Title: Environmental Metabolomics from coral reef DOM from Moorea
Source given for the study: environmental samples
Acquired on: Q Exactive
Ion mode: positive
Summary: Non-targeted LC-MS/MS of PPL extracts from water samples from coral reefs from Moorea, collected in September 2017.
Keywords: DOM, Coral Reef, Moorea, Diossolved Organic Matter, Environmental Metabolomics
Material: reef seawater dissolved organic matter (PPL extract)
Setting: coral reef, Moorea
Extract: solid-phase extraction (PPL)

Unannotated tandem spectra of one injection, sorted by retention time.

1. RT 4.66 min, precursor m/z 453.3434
453.3439 Th, 100
435.3333 Th, 33
417.3229 Th, 2
336.2281 Th, 9
335.2440 Th, 2
326.2802 Th, 5
228.1596 Th, 3
227.1756 Th, 2
226.1916 Th, 10
210.1490 Th, 26
209.1650 Th, 29
182.1541 Th, 9
140.0706 Th, 2
139.0865 Th, 3
128.0706 Th, 3
111.0441 Th, 2
100.1121 Th, 29
83.0857 Th, 2

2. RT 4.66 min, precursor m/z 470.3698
453.3437 Th, 100
435.3331 Th, 25
336.2280 Th, 7
326.2799 Th, 3
226.1915 Th, 7
210.1489 Th, 16
209.1649 Th, 19
182.1540 Th, 4
100.1121 Th, 15

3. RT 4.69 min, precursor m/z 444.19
427.1637 Th, 36
409.1504 Th, 100
395.1356 Th, 38
391.1375 Th, 83
381.1575 Th, 45
377.1229 Th, 44
373.1267 Th, 32
363.1441 Th, 75
359.1125 Th, 31
349.1288 Th, 50
345.1332 Th, 48
331.1177 Th, 60
317.1386 Th, 36
313.1071 Th, 28
303.1225 Th, 39
289.1069 Th, 33
285.1121 Th, 29
257.1171 Th, 26

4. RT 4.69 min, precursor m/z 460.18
425.1410 Th, 100
411.1264 Th, 48
407.1722 Th, 43
407.1267 Th, 78
397.1500 Th, 55
393.1157 Th, 45
389.1629 Th, 39
379.1382 Th, 77
365.1231 Th, 62
361.1280 Th, 69
347.1121 Th, 76
333.1334 Th, 40
329.1392 Th, 38
329.1017 Th, 38
319.1172 Th, 58
301.1071 Th, 50
277.1073 Th, 38
273.1124 Th, 39

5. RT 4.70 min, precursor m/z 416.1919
381.1551 Th, 100
381.1169 Th, 82
363.1443 Th, 85
363.1065 Th, 48
353.1604 Th, 40
353.1226 Th, 50
349.1289 Th, 50
339.1439 Th, 40
335.1490 Th, 66
335.1121 Th, 61
321.1331 Th, 52
321.0965 Th, 49
317.1387 Th, 55
303.1223 Th, 62
289.1070 Th, 42
275.1275 Th, 41
261.1124 Th, 41
257.1171 Th, 38

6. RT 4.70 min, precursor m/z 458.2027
423.1771 Th, 88
423.1266 Th, 100
405.1589 Th, 94
395.1278 Th, 59
391.1440 Th, 59
387.1440 Th, 55
377.1601 Th, 67
377.1221 Th, 75
363.1453 Th, 56
363.1067 Th, 69
359.1493 Th, 70
349.1285 Th, 58
345.1336 Th, 70
345.0966 Th, 55
331.1173 Th, 52
327.1233 Th, 54
317.1385 Th, 54
285.1121 Th, 62

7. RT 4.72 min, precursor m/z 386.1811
369.2344 Th, 20
369.1547 Th, 46
369.1173 Th, 21
351.1441 Th, 88
351.1066 Th, 31
337.1289 Th, 20
333.1333 Th, 53
323.1490 Th, 29
323.1122 Th, 25
319.1180 Th, 24
305.1381 Th, 44
291.1228 Th, 27
287.1276 Th, 31
273.1122 Th, 30
245.1176 Th, 21
210.1490 Th, 100
182.1539 Th, 29
100.1120 Th, 21

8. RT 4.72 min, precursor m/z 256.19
256.1909 Th, 35
238.1435 Th, 7
224.0920 Th, 100
196.0970 Th, 24
192.0656 Th, 34
182.0806 Th, 4
168.1017 Th, 3
164.0706 Th, 11
136.0757 Th, 7
122.0600 Th, 3

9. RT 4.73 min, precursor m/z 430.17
413.1391 Th, 36
395.1721 Th, 42
395.1335 Th, 100
381.1136 Th, 34
377.1608 Th, 48
377.1230 Th, 57
367.1391 Th, 49
363.1071 Th, 40
349.1656 Th, 29
349.1281 Th, 64
335.1124 Th, 50
331.1540 Th, 32
331.1172 Th, 33
317.1389 Th, 34
317.1021 Th, 51
303.1226 Th, 41
289.1072 Th, 38
271.0982 Th, 29

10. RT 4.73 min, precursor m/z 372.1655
355.1383 Th, 61
337.1648 Th, 30
337.1284 Th, 100
323.1133 Th, 25
319.1544 Th, 32
319.1176 Th, 50
309.1332 Th, 49
305.1022 Th, 24
295.1178 Th, 18
291.1230 Th, 55
277.1072 Th, 33
273.1122 Th, 29
263.1273 Th, 24
259.0969 Th, 20
249.1124 Th, 21
245.1174 Th, 25
231.1018 Th, 28
217.0868 Th, 19

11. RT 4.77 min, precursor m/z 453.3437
453.3437 Th, 100
435.3332 Th, 35
435.1705 Th, 4
421.1600 Th, 3
403.1484 Th, 5
375.1490 Th, 3
336.2283 Th, 9
326.2806 Th, 5
228.1591 Th, 2
226.1915 Th, 10
210.1490 Th, 24
209.1650 Th, 31
182.1541 Th, 8
139.0867 Th, 3
128.0710 Th, 3
111.0443 Th, 3
100.1121 Th, 26
83.0856 Th, 3

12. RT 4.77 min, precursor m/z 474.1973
447.3476 Th, 58
439.1665 Th, 98
425.1469 Th, 54
421.1518 Th, 88
411.1735 Th, 55
407.1354 Th, 73
393.1603 Th, 77
393.1166 Th, 53
389.1229 Th, 63
379.1402 Th, 77
375.1447 Th, 77
361.1281 Th, 100
343.1175 Th, 59
333.1332 Th, 63
319.1186 Th, 55
315.1228 Th, 62
301.1071 Th, 70
87.0443 Th, 75

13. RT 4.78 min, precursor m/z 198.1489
198.1490 Th, 21
170.1541 Th, 100
152.1436 Th, 5
88.1122 Th, 11
85.0650 Th, 5

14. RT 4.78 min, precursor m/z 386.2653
386.2668 Th, 16
369.2382 Th, 25
369.1551 Th, 12
351.1441 Th, 22
337.2119 Th, 25
333.1332 Th, 14
323.1491 Th, 9
305.1380 Th, 15
291.1227 Th, 8
259.2017 Th, 13
250.1553 Th, 10
242.1754 Th, 20
228.1597 Th, 13
210.1491 Th, 100
182.1542 Th, 26
128.0706 Th, 14
111.0441 Th, 11
100.1122 Th, 18

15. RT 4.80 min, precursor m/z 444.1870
444.1825 Th, 29
427.1645 Th, 32
409.1514 Th, 100
395.1337 Th, 43
391.1369 Th, 79
381.1573 Th, 41
377.1229 Th, 55
363.1443 Th, 68
359.1124 Th, 39
349.1287 Th, 67
345.1336 Th, 47
331.1176 Th, 54
317.1387 Th, 36
313.1072 Th, 31
303.1227 Th, 43
299.1274 Th, 28
285.1122 Th, 38
257.1175 Th, 31

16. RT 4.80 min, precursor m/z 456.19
447.3471 Th, 30
439.1608 Th, 53
421.1476 Th, 100
407.1348 Th, 31
403.1357 Th, 64
393.1576 Th, 40
389.1214 Th, 37
385.1227 Th, 25
375.1447 Th, 62
361.1289 Th, 41
357.1334 Th, 42
347.1504 Th, 25
343.1179 Th, 40
329.1387 Th, 31
315.1228 Th, 41
297.1122 Th, 30
287.1275 Th, 22
269.1173 Th, 24

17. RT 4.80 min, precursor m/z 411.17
411.1674 Th, 100
394.1515 Th, 67
393.1593 Th, 80
379.1495 Th, 76
376.1445 Th, 49
375.1446 Th, 68
361.1345 Th, 54
347.1532 Th, 51
333.1350 Th, 66
329.1385 Th, 69
315.1230 Th, 64
287.1282 Th, 62
273.1130 Th, 48
269.1173 Th, 57
255.1016 Th, 49
241.1225 Th, 52
199.1116 Th, 47
159.0804 Th, 45

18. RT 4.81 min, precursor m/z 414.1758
397.1488 Th, 58
379.1775 Th, 29
379.1391 Th, 100
365.1234 Th, 37
361.1660 Th, 35
361.1281 Th, 61
351.1442 Th, 53
347.1129 Th, 30
337.1288 Th, 28
333.1332 Th, 59
319.1179 Th, 42
315.1221 Th, 35
305.1383 Th, 23
301.1071 Th, 32
291.1232 Th, 23
287.1280 Th, 28
273.1123 Th, 37
245.1171 Th, 25

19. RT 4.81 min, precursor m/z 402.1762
385.1492 Th, 36
367.1389 Th, 100
353.1243 Th, 40
349.1656 Th, 27
349.1284 Th, 59
339.1443 Th, 46
335.1127 Th, 41
325.1280 Th, 28
321.1336 Th, 54
307.1176 Th, 48
303.1226 Th, 39
289.1071 Th, 39
279.1229 Th, 27
275.1282 Th, 25
261.1127 Th, 34
247.0967 Th, 26
243.1016 Th, 30
229.0864 Th, 23

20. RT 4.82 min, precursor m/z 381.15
364.1394 Th, 39
363.1480 Th, 100
349.1776 Th, 45
349.1388 Th, 96
345.1338 Th, 59
335.1506 Th, 42
331.1212 Th, 42
321.1405 Th, 46
317.1388 Th, 71
303.1244 Th, 60
299.1280 Th, 52
285.1125 Th, 52
271.1331 Th, 53
257.1175 Th, 54
243.0998 Th, 40
229.1226 Th, 51
215.1066 Th, 46
197.0965 Th, 38

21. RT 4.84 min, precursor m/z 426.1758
409.1483 Th, 72
394.1510 Th, 24
391.1780 Th, 27
391.1389 Th, 100
377.1218 Th, 28
373.1665 Th, 32
373.1280 Th, 53
363.1448 Th, 42
349.1292 Th, 27
345.1709 Th, 22
345.1335 Th, 54
331.1182 Th, 34
327.1230 Th, 27
317.1389 Th, 24
313.1068 Th, 26
299.1281 Th, 26
285.1123 Th, 27
257.1176 Th, 22

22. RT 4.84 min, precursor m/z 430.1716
413.1390 Th, 51
395.1719 Th, 50
395.1333 Th, 100
381.1149 Th, 48
377.1602 Th, 67
377.1217 Th, 65
367.1388 Th, 58
363.1071 Th, 50
349.1282 Th, 70
335.1124 Th, 64
331.1544 Th, 39
331.1174 Th, 46
317.1382 Th, 40
317.1015 Th, 48
307.1176 Th, 35
303.1226 Th, 38
289.1073 Th, 48
243.1021 Th, 38

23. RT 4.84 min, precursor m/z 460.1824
447.3454 Th, 44
425.1394 Th, 100
411.1243 Th, 47
407.1256 Th, 69
397.1473 Th, 47
393.1128 Th, 70
389.1651 Th, 41
379.1390 Th, 75
365.1231 Th, 87
361.1278 Th, 57
351.1426 Th, 41
347.1123 Th, 73
333.1336 Th, 50
319.1177 Th, 44
301.1067 Th, 60
287.0916 Th, 50
273.1121 Th, 45
259.0968 Th, 44

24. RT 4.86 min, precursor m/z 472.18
455.1494 Th, 48
447.3474 Th, 49
437.1384 Th, 100
423.1237 Th, 75
419.1825 Th, 68
419.1330 Th, 79
409.1485 Th, 63
405.1129 Th, 65
395.1310 Th, 46
391.1375 Th, 85
377.1216 Th, 77
373.1251 Th, 49
363.1474 Th, 44
359.1533 Th, 48
359.1111 Th, 76
345.1334 Th, 49
331.1180 Th, 48
313.1067 Th, 49

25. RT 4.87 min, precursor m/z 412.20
412.1980 Th, 53
395.1718 Th, 61
395.1339 Th, 72
394.1474 Th, 38
380.1312 Th, 34
377.1606 Th, 100
377.1227 Th, 85
359.1495 Th, 79
359.1119 Th, 34
349.1287 Th, 63
331.1544 Th, 63
331.1172 Th, 50
317.1388 Th, 35
317.1024 Th, 35
313.1432 Th, 43
303.1235 Th, 32
299.1277 Th, 33
271.1319 Th, 31

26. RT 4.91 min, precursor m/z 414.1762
397.1479 Th, 64
379.1769 Th, 37
379.1389 Th, 100
365.1235 Th, 39
361.1655 Th, 36
361.1280 Th, 57
351.1444 Th, 47
347.1129 Th, 31
337.1288 Th, 30
333.1333 Th, 58
319.1178 Th, 42
315.1225 Th, 34
305.1386 Th, 23
301.1071 Th, 37
291.1232 Th, 26
287.1278 Th, 35
273.1122 Th, 30
255.1023 Th, 23

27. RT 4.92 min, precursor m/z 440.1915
423.1721 Th, 70
408.1704 Th, 24
405.1584 Th, 100
405.1162 Th, 32
391.1443 Th, 34
387.1432 Th, 56
377.1622 Th, 44
373.1306 Th, 29
363.1465 Th, 23
359.1494 Th, 54
359.1118 Th, 34
345.1342 Th, 40
341.1393 Th, 39
327.1228 Th, 42
313.1432 Th, 31
299.1277 Th, 38
285.1121 Th, 24
271.1327 Th, 24

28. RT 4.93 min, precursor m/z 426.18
409.1471 Th, 73
394.1488 Th, 27
391.1777 Th, 39
391.1389 Th, 100
377.1211 Th, 28
373.1661 Th, 32
373.1281 Th, 56
363.1448 Th, 55
359.1133 Th, 33
349.1297 Th, 28
345.1338 Th, 58
331.1175 Th, 40
327.1227 Th, 28
317.1386 Th, 30
313.1068 Th, 32
299.1276 Th, 27
285.1118 Th, 32
257.1178 Th, 25

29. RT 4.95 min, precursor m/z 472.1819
472.1885 Th, 50
455.1485 Th, 51
437.1363 Th, 100
423.1246 Th, 67
419.1806 Th, 66
419.1316 Th, 66
409.1479 Th, 59
405.1123 Th, 60
391.1347 Th, 74
377.1678 Th, 44
377.1206 Th, 66
373.1264 Th, 52
363.1450 Th, 42
359.1505 Th, 55
359.1119 Th, 59
345.1339 Th, 59
331.1174 Th, 56
313.1071 Th, 54

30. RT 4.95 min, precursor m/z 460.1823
447.3479 Th, 56
425.1387 Th, 97
411.1247 Th, 54
407.1721 Th, 56
407.1262 Th, 96
397.1496 Th, 70
393.1119 Th, 66
383.1304 Th, 48
379.1389 Th, 80
375.1469 Th, 51
365.1237 Th, 100
361.1280 Th, 70
347.1126 Th, 78
333.1335 Th, 51
319.1175 Th, 74
301.1072 Th, 57
287.0969 Th, 49
259.0960 Th, 48

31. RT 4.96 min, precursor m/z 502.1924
484.2135 Th, 46
467.1475 Th, 100
453.1385 Th, 49
449.1322 Th, 58
447.3456 Th, 59
435.1219 Th, 72
421.1463 Th, 60
417.1082 Th, 49
407.1288 Th, 67
389.1192 Th, 59
371.1080 Th, 46
361.1283 Th, 51
357.1333 Th, 47
343.1170 Th, 49
315.1232 Th, 48
301.1072 Th, 44
255.1026 Th, 45
109.0647 Th, 43

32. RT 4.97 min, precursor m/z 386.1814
369.1550 Th, 54
351.1444 Th, 100
351.1065 Th, 32
337.1288 Th, 29
333.1331 Th, 64
323.1493 Th, 37
323.1124 Th, 25
319.1184 Th, 29
315.1222 Th, 25
309.1334 Th, 23
305.1381 Th, 58
291.1228 Th, 39
287.1276 Th, 35
273.1122 Th, 34
259.1329 Th, 22
245.1171 Th, 31
231.1024 Th, 25
203.1068 Th, 21

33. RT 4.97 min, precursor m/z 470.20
453.3441 Th, 84
453.1845 Th, 35
447.3465 Th, 38
435.1713 Th, 100
435.1204 Th, 30
421.1588 Th, 33
417.1548 Th, 64
407.1791 Th, 30
403.1418 Th, 40
399.1434 Th, 41
389.1625 Th, 64
375.1469 Th, 47
371.1491 Th, 51
357.1334 Th, 47
339.1234 Th, 29
329.1382 Th, 33
311.1273 Th, 35
297.1118 Th, 30

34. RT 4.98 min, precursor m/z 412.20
412.1989 Th, 36
395.1712 Th, 65
395.1335 Th, 56
394.1451 Th, 36
380.1317 Th, 46
377.1606 Th, 100
377.1223 Th, 70
359.1493 Th, 74
349.1658 Th, 39
349.1282 Th, 51
331.1544 Th, 63
331.1173 Th, 32
317.1386 Th, 32
317.1023 Th, 30
313.1431 Th, 49
303.1227 Th, 32
299.1276 Th, 33
271.1313 Th, 31

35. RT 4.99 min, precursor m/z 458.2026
423.1721 Th, 100
423.1223 Th, 41
405.1555 Th, 94
395.1264 Th, 41
391.1422 Th, 48
387.1441 Th, 40
377.1629 Th, 61
373.1288 Th, 45
363.1451 Th, 50
363.1068 Th, 40
359.1499 Th, 46
345.1337 Th, 65
345.0963 Th, 36
331.1177 Th, 38
327.1225 Th, 43
317.1387 Th, 49
303.1227 Th, 42
299.1274 Th, 47

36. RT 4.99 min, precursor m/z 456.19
447.3471 Th, 24
439.1613 Th, 46
421.1470 Th, 100
407.1324 Th, 47
403.1777 Th, 27
403.1324 Th, 50
393.1560 Th, 41
389.1211 Th, 34
379.1388 Th, 24
375.1438 Th, 50
361.1283 Th, 41
357.1332 Th, 33
347.1495 Th, 28
343.1180 Th, 41
329.1388 Th, 29
315.1227 Th, 39
301.1072 Th, 27
297.1119 Th, 30

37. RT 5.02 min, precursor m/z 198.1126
198.1124 Th, 41
166.0863 Th, 13
138.0914 Th, 19
124.0758 Th, 100

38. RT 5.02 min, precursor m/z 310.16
310.1646 Th, 66
293.1386 Th, 4
292.1191 Th, 4
278.1386 Th, 71
278.1046 Th, 3
246.1126 Th, 100
218.1178 Th, 40
190.1226 Th, 22

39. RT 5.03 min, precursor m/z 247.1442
247.1452 Th, 99
230.1177 Th, 36
215.1185 Th, 18
212.1078 Th, 10
202.1227 Th, 100
201.1264 Th, 5
188.1069 Th, 9
187.1105 Th, 7
187.0749 Th, 5
176.1073 Th, 5
174.1276 Th, 10
174.0915 Th, 16
173.0823 Th, 6
169.0869 Th, 6
159.1166 Th, 8
147.0552 Th, 11
145.1009 Th, 5
131.0856 Th, 6

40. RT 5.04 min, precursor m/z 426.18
409.1463 Th, 81
408.1637 Th, 31
394.1505 Th, 46
391.1768 Th, 46
391.1389 Th, 100
377.1227 Th, 34
373.1657 Th, 42
373.1278 Th, 52
363.1432 Th, 57
349.1296 Th, 33
345.1701 Th, 30
345.1334 Th, 57
331.1183 Th, 39
327.1229 Th, 34
317.1385 Th, 29
313.1071 Th, 33
299.1274 Th, 36
285.1121 Th, 35

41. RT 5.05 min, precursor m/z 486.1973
469.1730 Th, 42
451.1598 Th, 100
447.3466 Th, 42
437.1443 Th, 58
433.1427 Th, 76
423.1715 Th, 47
419.1352 Th, 64
405.1572 Th, 75
401.1199 Th, 43
391.1396 Th, 67
387.1418 Th, 47
373.1286 Th, 71
359.1485 Th, 44
355.1178 Th, 45
345.1335 Th, 42
327.1223 Th, 53
313.1062 Th, 41
285.1121 Th, 45

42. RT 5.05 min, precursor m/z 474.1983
447.3500 Th, 50
439.1615 Th, 92
425.1463 Th, 59
421.1454 Th, 100
407.1346 Th, 71
393.1564 Th, 76
389.1200 Th, 62
379.1407 Th, 94
375.1448 Th, 48
361.1283 Th, 79
347.1123 Th, 50
343.1175 Th, 48
333.1333 Th, 53
329.1021 Th, 45
319.1183 Th, 45
315.1229 Th, 60
301.1071 Th, 52
273.1125 Th, 41

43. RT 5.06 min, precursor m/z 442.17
425.1354 Th, 59
407.1718 Th, 70
407.1331 Th, 100
393.1125 Th, 52
389.1601 Th, 93
389.1212 Th, 51
379.1367 Th, 56
375.1481 Th, 43
375.1024 Th, 40
361.1652 Th, 57
361.1280 Th, 58
347.1131 Th, 55
343.1547 Th, 47
329.1383 Th, 49
329.1015 Th, 45
315.1227 Th, 47
301.1068 Th, 44
287.1280 Th, 39

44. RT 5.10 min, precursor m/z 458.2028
423.1717 Th, 100
423.1222 Th, 36
409.1554 Th, 41
405.1558 Th, 71
391.1418 Th, 64
387.1401 Th, 34
377.1600 Th, 62
377.1219 Th, 38
373.1289 Th, 47
363.1453 Th, 53
359.1491 Th, 46
345.1335 Th, 57
331.1177 Th, 40
327.1231 Th, 39
317.1385 Th, 42
299.1273 Th, 41
285.1125 Th, 38
257.1174 Th, 35

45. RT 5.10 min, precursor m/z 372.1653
355.1388 Th, 62
337.1649 Th, 38
337.1280 Th, 100
323.1132 Th, 43
319.1541 Th, 30
319.1172 Th, 40
309.1331 Th, 52
305.1017 Th, 34
295.1172 Th, 31
291.1582 Th, 24
291.1226 Th, 46
277.1072 Th, 44
273.1123 Th, 24
263.1274 Th, 24
259.0964 Th, 32
245.1171 Th, 25
231.1018 Th, 32
203.1066 Th, 23

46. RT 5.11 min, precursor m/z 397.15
397.1485 Th, 100
379.1354 Th, 53
365.1286 Th, 54
351.1459 Th, 42
333.1341 Th, 45
319.1187 Th, 64
315.1226 Th, 46
301.1434 Th, 43
301.1070 Th, 67
291.1234 Th, 44
287.1283 Th, 55
273.1122 Th, 59
259.0956 Th, 41
245.1168 Th, 44
241.1226 Th, 42
231.1015 Th, 44
227.1068 Th, 45
213.0909 Th, 50

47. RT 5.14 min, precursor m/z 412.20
412.2035 Th, 59
395.1711 Th, 56
395.1327 Th, 44
380.1302 Th, 28
377.1597 Th, 100
377.1216 Th, 50
359.1494 Th, 61
349.1655 Th, 28
349.1283 Th, 38
345.1338 Th, 24
331.1539 Th, 56
331.1171 Th, 35
317.1384 Th, 29
317.1020 Th, 24
313.1428 Th, 32
299.1274 Th, 30
285.1486 Th, 22
271.1323 Th, 26

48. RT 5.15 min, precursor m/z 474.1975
447.3482 Th, 57
439.1618 Th, 89
425.1443 Th, 64
421.1467 Th, 92
407.1330 Th, 100
403.1317 Th, 52
393.1576 Th, 90
389.1191 Th, 61
379.1400 Th, 99
375.1447 Th, 67
361.1279 Th, 97
347.1121 Th, 57
343.1174 Th, 55
333.1334 Th, 52
329.1389 Th, 52
319.1173 Th, 53
315.1228 Th, 53
301.1068 Th, 76

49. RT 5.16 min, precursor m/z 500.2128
465.1850 Th, 100
465.1323 Th, 46
451.1708 Th, 45
447.3459 Th, 66
447.1670 Th, 68
433.1577 Th, 53
429.1489 Th, 56
419.1777 Th, 62
415.1392 Th, 46
405.1624 Th, 52
405.1169 Th, 44
401.1645 Th, 52
387.1470 Th, 65
369.1323 Th, 52
355.1175 Th, 43
341.1390 Th, 49
327.1224 Th, 51
299.1282 Th, 44

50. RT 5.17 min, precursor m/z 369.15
352.1434 Th, 69
351.1465 Th, 100
337.1358 Th, 66
333.1338 Th, 77
319.1199 Th, 50
305.1388 Th, 85
291.1235 Th, 76
287.1281 Th, 59
273.1124 Th, 81
259.0971 Th, 54
245.1166 Th, 69
231.1018 Th, 77
227.1072 Th, 57
217.1227 Th, 52
213.0913 Th, 54
203.1067 Th, 55
173.0964 Th, 53
147.0805 Th, 50

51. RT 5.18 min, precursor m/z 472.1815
447.3470 Th, 55
437.1852 Th, 70
437.1322 Th, 100
423.1208 Th, 67
419.1779 Th, 100
409.1479 Th, 63
405.1103 Th, 71
391.1848 Th, 57
391.1335 Th, 76
377.1195 Th, 83
373.1678 Th, 63
373.1246 Th, 60
359.1501 Th, 70
359.1119 Th, 84
345.1334 Th, 59
341.1383 Th, 58
331.1175 Th, 63
313.1066 Th, 55

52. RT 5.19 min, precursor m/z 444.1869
427.1612 Th, 41
409.1480 Th, 100
395.1313 Th, 46
391.1360 Th, 63
381.1560 Th, 47
377.1220 Th, 50
367.1393 Th, 29
363.1443 Th, 62
359.1125 Th, 31
349.1285 Th, 59
345.1335 Th, 36
331.1177 Th, 55
321.1330 Th, 29
317.1388 Th, 36
303.1223 Th, 42
289.1075 Th, 29
285.1122 Th, 29
257.1174 Th, 30

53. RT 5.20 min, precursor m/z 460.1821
447.3474 Th, 55
425.1346 Th, 89
411.1232 Th, 80
407.1789 Th, 71
407.1240 Th, 70
397.1478 Th, 59
393.1646 Th, 54
393.1127 Th, 100
379.1391 Th, 91
375.1466 Th, 56
365.1216 Th, 93
347.1497 Th, 70
347.1125 Th, 82
333.1335 Th, 54
329.1388 Th, 52
319.1176 Th, 73
287.1275 Th, 56
287.0910 Th, 52

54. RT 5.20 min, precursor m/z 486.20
486.2060 Th, 40
469.1694 Th, 41
451.1578 Th, 100
447.3481 Th, 45
437.1445 Th, 49
433.1420 Th, 70
419.1324 Th, 68
405.1523 Th, 67
401.1190 Th, 39
391.1382 Th, 64
387.1441 Th, 41
373.1283 Th, 78
359.1497 Th, 48
359.1111 Th, 41
345.1334 Th, 52
327.1231 Th, 43
313.1070 Th, 41
285.1125 Th, 43

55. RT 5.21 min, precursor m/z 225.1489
225.1478 Th, 29
207.1381 Th, 96
207.1034 Th, 12
183.1381 Th, 17
179.1066 Th, 12
167.1068 Th, 23
165.0912 Th, 12
151.0754 Th, 16
149.0963 Th, 11
123.1169 Th, 70
123.0805 Th, 19
121.1013 Th, 16
109.1013 Th, 9
109.0648 Th, 16
107.0856 Th, 24
99.0441 Th, 44
95.0855 Th, 18
85.0286 Th, 100

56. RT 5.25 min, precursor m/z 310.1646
310.1645 Th, 63
293.1384 Th, 10
292.1549 Th, 7
292.1185 Th, 8
278.1385 Th, 79
278.1032 Th, 10
275.1278 Th, 6
264.1242 Th, 4
250.1426 Th, 3
250.1077 Th, 5
247.1334 Th, 4
246.1126 Th, 100
218.1177 Th, 47
190.1225 Th, 26

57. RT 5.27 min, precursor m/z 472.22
455.1481 Th, 60
437.1834 Th, 82
437.1305 Th, 100
423.1210 Th, 68
419.1777 Th, 96
419.1297 Th, 61
409.1439 Th, 66
405.1636 Th, 56
401.1620 Th, 58
391.1347 Th, 93
387.1477 Th, 65
377.1206 Th, 83
373.1652 Th, 64
359.1496 Th, 89
359.1120 Th, 72
345.1338 Th, 67
341.1393 Th, 57
299.1276 Th, 60

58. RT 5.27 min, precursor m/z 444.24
444.2411 Th, 21
427.1588 Th, 15
409.1476 Th, 44
395.1317 Th, 23
391.1379 Th, 26
381.1555 Th, 19
377.1205 Th, 20
363.1441 Th, 27
359.1113 Th, 14
349.1284 Th, 32
345.1333 Th, 17
331.1173 Th, 24
317.1016 Th, 15
303.1222 Th, 17
289.1071 Th, 16
285.1121 Th, 15
243.1019 Th, 14
117.0547 Th, 100

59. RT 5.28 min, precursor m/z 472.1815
447.3479 Th, 60
437.1848 Th, 70
437.1316 Th, 98
423.1213 Th, 76
419.1765 Th, 100
419.1294 Th, 60
409.1459 Th, 76
405.1092 Th, 65
391.1358 Th, 89
377.1207 Th, 80
373.1681 Th, 67
359.1501 Th, 87
359.1118 Th, 90
345.1335 Th, 75
331.1546 Th, 59
331.1176 Th, 62
313.1432 Th, 61
299.0911 Th, 55

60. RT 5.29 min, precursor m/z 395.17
395.1747 Th, 96
378.1565 Th, 41
377.1633 Th, 81
363.1544 Th, 100
359.1500 Th, 52
331.1555 Th, 53
331.1228 Th, 64
317.1402 Th, 58
313.1433 Th, 51
299.1280 Th, 50
289.1443 Th, 40
285.1484 Th, 40
285.1128 Th, 40
271.1332 Th, 49
257.1167 Th, 46
215.1070 Th, 46
211.1124 Th, 42
201.0915 Th, 41

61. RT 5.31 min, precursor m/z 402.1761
385.1471 Th, 41
367.1766 Th, 34
367.1388 Th, 100
353.1234 Th, 64
349.1651 Th, 34
349.1282 Th, 56
339.1444 Th, 58
335.1122 Th, 58
325.1280 Th, 39
321.1333 Th, 60
317.1016 Th, 33
307.1174 Th, 61
303.1223 Th, 37
289.1071 Th, 57
275.1277 Th, 38
275.0916 Th, 35
261.1123 Th, 37
247.0967 Th, 40

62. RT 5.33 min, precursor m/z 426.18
409.1447 Th, 81
394.1477 Th, 37
391.1788 Th, 72
391.1407 Th, 100
377.1204 Th, 40
373.1675 Th, 53
373.1292 Th, 42
363.1461 Th, 59
349.1275 Th, 40
345.1726 Th, 36
345.1357 Th, 60
331.1199 Th, 47
327.1613 Th, 34
317.1403 Th, 35
313.1452 Th, 35
313.1085 Th, 40
299.1293 Th, 31
285.1136 Th, 32

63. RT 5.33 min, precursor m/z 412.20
412.2029 Th, 27
395.1710 Th, 65
395.1323 Th, 38
377.1602 Th, 100
377.1211 Th, 44
363.1476 Th, 28
359.1491 Th, 64
349.1651 Th, 38
349.1278 Th, 33
331.1542 Th, 53
331.1170 Th, 27
317.1386 Th, 34
317.1018 Th, 25
313.1430 Th, 31
303.1223 Th, 26
299.1274 Th, 31
289.1432 Th, 25
271.1326 Th, 29

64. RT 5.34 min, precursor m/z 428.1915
411.1677 Th, 53
393.1545 Th, 100
379.1398 Th, 50
375.1442 Th, 68
365.1599 Th, 45
361.1285 Th, 44
351.1445 Th, 36
347.1493 Th, 57
343.1178 Th, 29
333.1334 Th, 48
329.1382 Th, 38
319.1173 Th, 27
315.1226 Th, 51
301.1432 Th, 30
301.1071 Th, 30
287.1276 Th, 44
273.1126 Th, 33
255.1019 Th, 27

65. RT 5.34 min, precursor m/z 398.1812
381.1544 Th, 76
366.1591 Th, 23
363.1815 Th, 35
363.1440 Th, 100
349.1294 Th, 35
345.1703 Th, 52
345.1330 Th, 50
335.1488 Th, 50
331.1175 Th, 26
321.1338 Th, 22
317.1384 Th, 57
303.1225 Th, 38
299.1272 Th, 26
289.1432 Th, 27
285.1121 Th, 27
271.1332 Th, 23
257.1174 Th, 27
229.1226 Th, 24

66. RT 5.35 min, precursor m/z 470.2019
453.1797 Th, 62
447.3474 Th, 40
435.1677 Th, 100
421.1521 Th, 55
417.1524 Th, 73
407.1784 Th, 32
403.1407 Th, 44
389.1622 Th, 63
375.1450 Th, 53
371.1480 Th, 41
357.1335 Th, 66
343.1519 Th, 34
343.1230 Th, 31
329.1385 Th, 47
325.1434 Th, 34
315.1223 Th, 37
311.1275 Th, 37
297.1122 Th, 36

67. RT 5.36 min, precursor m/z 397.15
379.1334 Th, 84
365.1270 Th, 74
361.1677 Th, 66
333.1339 Th, 72
319.1183 Th, 99
301.1433 Th, 68
301.1075 Th, 84
287.1285 Th, 82
273.1126 Th, 100
259.0959 Th, 69
255.1024 Th, 74
245.1170 Th, 65
241.0864 Th, 69
231.1007 Th, 81
227.1075 Th, 86
215.1073 Th, 65
213.0918 Th, 72
199.1120 Th, 64

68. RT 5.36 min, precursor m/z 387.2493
387.2449 Th, 12
369.2387 Th, 22
355.2234 Th, 8
337.2120 Th, 31
259.2014 Th, 5
245.1860 Th, 3
242.1751 Th, 20
228.1596 Th, 19
227.1755 Th, 8
210.1489 Th, 100
209.1650 Th, 3
182.1540 Th, 28
140.0705 Th, 5
128.0706 Th, 11
111.0441 Th, 10
100.1121 Th, 20

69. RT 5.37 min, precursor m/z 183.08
155.0468 Th, 13
127.0155 Th, 41
123.0804 Th, 4
98.9842 Th, 100

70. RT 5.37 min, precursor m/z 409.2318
409.2339 Th, 100
391.1870 Th, 8
391.1421 Th, 10
377.1743 Th, 9
377.1241 Th, 8
373.1693 Th, 8
349.1296 Th, 7
345.1361 Th, 9
331.1199 Th, 8
317.1392 Th, 7
313.1449 Th, 7
285.1137 Th, 10
281.1829 Th, 10
257.1174 Th, 8
253.1225 Th, 7
243.1011 Th, 7
211.1125 Th, 7
201.0914 Th, 7

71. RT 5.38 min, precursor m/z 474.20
447.3468 Th, 58
439.1592 Th, 94
425.1434 Th, 64
421.1434 Th, 94
407.1311 Th, 99
393.1571 Th, 87
389.1218 Th, 64
379.1387 Th, 100
375.1442 Th, 59
361.1276 Th, 96
347.1121 Th, 61
343.1173 Th, 60
333.1332 Th, 62
329.1015 Th, 50
319.1173 Th, 50
315.1226 Th, 60
301.1065 Th, 53
287.0911 Th, 53

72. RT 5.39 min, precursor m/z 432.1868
397.1479 Th, 100
383.1324 Th, 75
379.1366 Th, 68
369.1552 Th, 48
365.1230 Th, 86
351.1439 Th, 62
347.1123 Th, 47
337.1282 Th, 90
333.1331 Th, 46
323.1122 Th, 46
319.1177 Th, 76
309.1338 Th, 43
305.1018 Th, 55
291.1227 Th, 61
277.1070 Th, 47
273.1120 Th, 56
259.0962 Th, 56
231.1015 Th, 48

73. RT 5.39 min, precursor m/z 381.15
363.1451 Th, 95
349.1351 Th, 83
345.1334 Th, 64
335.1493 Th, 54
331.1197 Th, 53
317.1390 Th, 70
303.1232 Th, 77
285.1122 Th, 64
275.1286 Th, 53
271.1330 Th, 53
257.1165 Th, 76
243.1380 Th, 49
243.1012 Th, 57
229.1228 Th, 58
215.1060 Th, 53
201.0909 Th, 48
196.0970 Th, 61
164.0706 Th, 100

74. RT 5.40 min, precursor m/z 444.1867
427.1572 Th, 39
409.1463 Th, 100
395.1314 Th, 60
391.1768 Th, 36
391.1381 Th, 58
381.1551 Th, 46
377.1212 Th, 56
367.1389 Th, 38
363.1439 Th, 57
349.1284 Th, 73
345.1333 Th, 37
331.1546 Th, 34
331.1170 Th, 63
317.1382 Th, 34
303.1222 Th, 52
289.1070 Th, 39
285.1124 Th, 37
271.0963 Th, 33
